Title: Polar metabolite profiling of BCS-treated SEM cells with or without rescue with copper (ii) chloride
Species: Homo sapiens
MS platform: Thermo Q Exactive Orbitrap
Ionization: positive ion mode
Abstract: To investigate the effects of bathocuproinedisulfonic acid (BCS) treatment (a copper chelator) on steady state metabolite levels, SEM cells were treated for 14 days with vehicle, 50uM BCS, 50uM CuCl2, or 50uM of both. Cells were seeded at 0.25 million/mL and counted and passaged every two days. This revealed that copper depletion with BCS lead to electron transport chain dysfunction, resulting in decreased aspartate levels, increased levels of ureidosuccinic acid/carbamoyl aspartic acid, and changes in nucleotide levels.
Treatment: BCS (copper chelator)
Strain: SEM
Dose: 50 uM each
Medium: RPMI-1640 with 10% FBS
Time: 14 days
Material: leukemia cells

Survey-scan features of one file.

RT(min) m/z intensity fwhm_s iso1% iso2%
3.65 787.661 1.3e5 25 - -
3.65 454.924 1.0e5 13 - -
3.65 175.148 1.0e5 18 - -
3.65 775.596 1.0e5 18 - -
3.65 201.123 9.4e4 26 - -
3.65 210.080 8.7e4 6 - -
3.68 270.315 7.2e5 35 - -
3.68 445.935 4.6e5 77 - -
3.68 428.950 3.2e5 23 - -
3.68 162.022 1.7e5 9 - -
3.68 450.967 1.4e5 13 - -
3.68 311.179 1.2e5 16 - -
3.68 442.911 1.2e5 42 - -
3.68 98.984 1.2e5 16 - -
3.68 167.034 1.2e5 119 - -
3.68 161.096 9.1e4 12 - -
3.68 235.169 7.5e4 9 - -
3.70 195.076 3.9e5 22 - -
3.70 251.082 2.3e5 19 - -
3.70 116.071 2.2e5 28 - -
3.70 229.082 1.6e5 74 - -
3.70 194.085 1.6e5 34 - -
3.70 172.169 1.0e5 130 - -
3.70 247.226 7.2e4 16 - -
3.73 214.091 5.7e5 54 - -
3.73 150.112 1.3e5 13 - -
3.73 447.050 1.3e5 28 - -
3.73 328.010 1.2e5 63 - -
3.73 100.059 1.1e5 13 - -
3.73 270.115 1.1e5 23 - -
3.73 150.075 1.1e5 35 - -
3.73 354.081 1.0e5 9 - -
3.73 151.112 1.0e5 16 - -
3.73 595.956 9.6e4 10 - -
3.73 107.070 7.8e4 13 - -
3.75 231.097 6.5e5 32 - -
3.75 186.076 4.0e5 39 - -
3.75 111.493 2.6e5 83 - -
3.75 174.076 2.0e5 25 - -
3.75 450.972 1.9e5 28 - -
3.75 203.103 1.4e5 19 - -
3.75 441.434 1.4e5 20 - -
3.75 445.175 1.4e5 107 - -
3.75 188.129 1.1e5 20 - -
3.75 445.381 1.1e5 9 - -
3.75 252.997 1.1e5 118 - -
3.77 81.045 3.4e5 16 - -
3.77 287.221 1.2e5 12 - -
3.77 377.144 1.0e5 18 - -
3.77 396.162 6.9e4 12 - -
3.80 411.943 5.0e5 64 - -
3.80 216.086 2.9e5 42 - -
3.80 226.074 2.4e5 15 - -
3.80 488.007 1.3e5 55 - -
3.80 125.096 1.0e5 55 - -
3.80 186.149 9.3e4 16 - -
3.80 356.278 8.3e4 16 - -
3.82 412.935 3.8e5 73 - -
3.82 175.054 1.8e5 32 - -
3.82 396.198 1.3e5 115 - -
3.82 242.284 1.3e5 34 - -
3.82 121.028 1.2e5 77 - -
3.82 152.128 1.0e5 82 - -
3.82 214.099 8.9e4 55 - -
3.82 232.101 8.3e4 25 - -
3.82 90.547 7.8e4 9 - -
3.82 537.168 7.8e4 13 - -
3.85 215.055 1.4e5 22 - -
3.85 345.081 1.3e5 23 - -
3.85 362.156 1.2e5 82 - -
3.85 381.170 1.1e5 140 - -
3.85 217.028 1.0e5 12 - -
3.85 428.382 8.8e4 6 - -
3.90 487.004 6.5e5 50 - -
3.90 445.926 2.3e5 58 - -
3.90 90.546 7.9e4 47 - -
3.90 189.123 7.3e4 34 - -
3.92 201.039 1.0e5 16 - -
3.92 135.055 9.7e4 19 - -
3.92 136.076 8.9e4 22 - -
3.92 234.133 8.1e4 10 - -
3.92 356.166 8.1e4 16 - -
3.92 228.123 7.7e4 9 - -
3.92 353.206 6.9e4 7 - -
3.94 272.076 2.3e5 13 - -
3.94 192.138 1.1e5 114 - -
3.94 254.066 9.5e4 6 - -
3.94 169.122 9.3e4 47 - -
3.94 330.336 8.6e4 36 - -
3.97 237.039 2.8e5 15 - -
3.97 230.066 1.3e5 51 - -
3.97 113.023 1.1e5 13 - -
3.97 159.113 8.5e4 9 - -
3.97 136.105 6.6e4 12 - -
3.99 441.440 1.6e5 23 - -
3.99 365.206 1.2e5 10 - -
3.99 287.221 9.7e4 9 - -
3.99 170.092 8.8e4 36 - -
3.99 253.179 8.0e4 12 - -
4.02 446.002 5.5e5 57 - -
4.02 446.018 3.9e5 58 - -
4.02 176.092 2.9e5 19 - -
4.02 446.027 2.0e5 45 - -
4.02 446.946 1.7e5 7 - -
4.02 245.113 1.2e5 13 - -
4.02 350.156 9.9e4 68 - -
4.02 295.210 9.2e4 23 - -
4.02 758.213 7.5e4 9 - -
4.02 503.245 7.1e4 12 - -
4.04 449.980 2.9e5 71 - -
4.04 301.089 1.2e5 136 - -
4.04 257.113 1.1e5 20 - -
4.04 197.128 8.5e4 19 - -
4.04 175.148 8.4e4 31 - -
4.04 356.278 8.4e4 10 - -
4.07 215.066 1.6e5 54 - -
4.07 253.082 1.1e5 39 - -
4.07 372.318 7.8e4 13 - -
4.09 396.959 2.4e5 60 - -
4.09 414.042 2.3e5 10 - -
4.09 492.985 1.7e5 32 - -
4.09 450.591 1.4e5 17 - -
4.09 446.036 1.3e5 22 - -
4.09 293.174 9.2e4 10 - -
4.09 272.185 8.2e4 17 - -
4.09 230.175 7.2e4 10 - -
4.09 161.107 6.7e4 13 - -
4.11 112.039 8.5e5 15 - -
4.11 150.112 2.8e5 13 - -
4.11 447.940 1.8e5 39 - -
4.11 174.112 1.2e5 35 - -
4.11 314.146 9.4e4 13 - -
4.11 202.064 8.2e4 10 - -
4.14 90.108 1.5e5 9 - -
4.14 363.106 1.5e5 16 - -
4.14 327.077 1.1e5 76 - -
4.14 158.117 9.1e4 23 - -
4.14 398.176 7.1e4 22 - -
4.16 151.086 1.0e5 50 - -
4.16 493.981 9.6e4 17 - -
4.16 128.082 8.0e4 13 - -
4.16 181.122 7.6e4 12 - -
4.16 732.999 7.1e4 17 - -
4.16 397.979 6.8e4 13 - -
4.19 449.967 8.5e5 79 21 -
4.19 843.939 3.3e5 64 - -
4.19 403.118 1.2e5 80 - -
4.19 301.102 1.2e5 35 - -
4.19 489.000 1.1e5 32 - -
4.19 283.092 8.4e4 12 - -
4.19 330.007 7.9e4 32 - -
4.19 365.206 7.9e4 29 - -
4.21 143.027 3.2e5 13 - -
4.21 161.038 2.6e5 12 - -
4.21 441.059 1.3e5 10 - -
4.21 115.075 7.8e4 9 - -
4.24 353.042 1.8e5 25 - -
4.24 870.940 9.1e4 36 - -
4.24 247.038 7.6e4 17 - -
4.24 329.153 7.4e4 12 - -
4.24 234.091 6.6e4 22 - -
4.26 162.076 5.4e5 34 - -
4.26 335.105 3.3e5 19 - -
4.28 243.050 7.7e5 48 19 -
4.28 818.923 1.1e5 13 - -
4.28 260.076 1.0e5 29 - -
4.28 90.547 1.0e5 54 - -
4.28 117.070 6.9e4 19 - -
4.31 164.082 2.4e5 7 - -
4.31 335.005 2.2e5 10 - -
4.31 830.900 1.4e5 54 - -
4.31 409.951 1.1e5 10 - -
4.31 123.117 1.1e5 70 - -
4.31 293.196 1.0e5 66 - -
4.31 421.322 9.5e4 29 - -
4.31 202.144 9.4e4 12 - -
4.31 200.055 8.2e4 42 - -
4.31 258.073 7.8e4 12 - -
4.31 226.159 6.7e4 17 - -
4.33 125.071 7.5e5 10 11 -
4.33 155.081 6.7e5 31 - -
4.33 187.071 1.8e5 17 - -
4.33 311.179 9.8e4 44 - -
4.33 170.118 9.6e4 31 - -
4.33 124.063 9.3e4 12 - -
4.33 778.965 9.2e4 10 - -
4.33 213.123 8.1e4 17 - -
4.33 141.091 8.0e4 42 - -
4.36 90.108 2.2e5 9 - -
4.36 285.071 1.5e5 63 - -
4.36 175.090 1.3e5 177 - -
4.36 277.091 9.9e4 12 - -
4.36 449.336 9.2e4 9 - -
4.36 181.122 9.1e4 23 - -
4.36 216.196 8.4e4 38 - -
4.36 208.170 7.5e4 13 - -
4.36 448.231 7.4e4 26 - -
4.36 537.167 7.1e4 12 - -
4.36 133.086 6.7e4 25 - -
4.38 403.303 9.3e4 45 - -
